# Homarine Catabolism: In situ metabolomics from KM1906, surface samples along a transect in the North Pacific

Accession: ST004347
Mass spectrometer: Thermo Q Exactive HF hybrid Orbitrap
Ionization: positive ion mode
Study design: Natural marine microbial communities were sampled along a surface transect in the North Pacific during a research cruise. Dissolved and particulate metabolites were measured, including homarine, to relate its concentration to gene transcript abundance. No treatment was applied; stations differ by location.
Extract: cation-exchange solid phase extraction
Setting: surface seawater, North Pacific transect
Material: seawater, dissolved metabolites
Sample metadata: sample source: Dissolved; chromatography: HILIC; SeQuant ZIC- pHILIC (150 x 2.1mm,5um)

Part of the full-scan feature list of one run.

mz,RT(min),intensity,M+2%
278.903,2.33,3.3e4,-
212.033,2.33,3.2e4,-
168.946,2.33,2.6e4,-
132.121,2.33,2.6e4,-
163.050,2.34,4.4e4,-
88.051,2.34,2.9e4,-
234.918,2.34,2.8e4,-
218.936,2.34,2.5e4,-
339.088,2.34,2.4e4,-
261.144,2.34,1.6e4,-
384.146,2.34,1.6e4,-
145.097,2.36,2.0e4,-
150.128,2.36,1.6e4,-
123.041,2.36,1.6e4,-
125.060,2.36,1.5e4,-
226.211,2.38,1.8e4,-
97.992,2.39,3.0e4,-
95.019,2.39,1.8e4,-
117.139,2.41,1.7e4,-
130.123,2.41,1.6e4,-
521.359,2.41,1.5e4,-
357.099,2.42,2.0e4,-
166.975,2.42,1.6e4,-
104.107,2.42,1.5e4,-
286.118,2.44,5.9e4,-
88.096,2.44,2.4e4,-
136.103,2.44,1.7e4,-
358.235,2.46,2.2e4,-
209.013,2.47,1.7e4,-
88.022,2.47,1.5e4,-
130.065,2.49,1.6e4,-
140.959,2.49,1.5e4,-
356.280,2.49,1.5e4,-
72.045,2.50,2.7e4,-
193.102,2.50,2.3e4,-
126.128,2.50,1.9e4,-
249.185,2.50,1.5e4,-
353.936,2.52,6.8e4,-
126.066,2.52,2.5e4,-
256.059,2.52,2.4e4,-
447.348,2.52,1.6e4,-
134.090,2.52,1.5e4,-
360.248,2.53,6.7e4,-
315.191,2.53,6.5e4,-
313.177,2.53,2.9e4,-
149.014,2.53,2.7e4,-
128.144,2.53,2.2e4,-
78.956,2.53,1.8e4,-
425.267,2.53,1.6e4,-
80.948,2.53,1.6e4,-
192.096,2.55,5.6e4,-
288.113,2.55,2.5e4,-
355.935,2.55,2.4e4,-
230.085,2.55,2.2e4,-
84.045,2.55,2.2e4,-
90.111,2.55,1.9e4,-
71.050,2.55,1.9e4,-
208.170,2.55,1.7e4,-
416.374,2.55,1.6e4,-
388.212,2.57,2.0e4,-
117.066,2.57,2.0e4,-
366.374,2.57,1.6e4,-
246.243,2.57,1.5e4,-
137.071,2.57,1.5e4,-
147.063,2.58,2.7e4,-
145.986,2.58,2.5e4,-
184.061,2.58,2.2e4,-
140.071,2.58,1.6e4,-
226.144,2.58,1.5e4,-
202.144,2.60,1.6e4,-
107.071,2.61,5.4e4,-
162.033,2.61,3.5e4,-
227.314,2.61,1.7e4,-
218.139,2.61,1.5e4,-
211.200,2.61,1.5e4,-
148.035,2.63,2.2e4,-
142.004,2.63,1.7e4,-
208.155,2.63,1.6e4,-
144.928,2.65,4.4e4,-
140.959,2.65,1.5e4,-
340.349,2.66,1.7e4,-
361.253,2.66,1.7e4,-
139.087,2.66,1.6e4,-
330.264,2.68,2.0e4,-
240.919,2.68,1.9e4,-
136.112,2.68,1.8e4,-
537.167,2.68,1.7e4,-
165.139,2.68,1.6e4,-
343.154,2.69,1.7e4,-
151.087,2.69,1.5e4,-
422.870,2.71,1.5e4,-
138.055,2.72,6.9e4,-
124.097,2.72,3.3e4,-
100.040,2.72,1.8e4,-
140.082,2.75,1.5e4,-
322.910,2.77,2.0e4,-
297.042,2.77,1.9e4,-
191.128,2.79,2.1e4,-
394.353,2.79,1.6e4,-
356.280,2.80,2.1e4,-
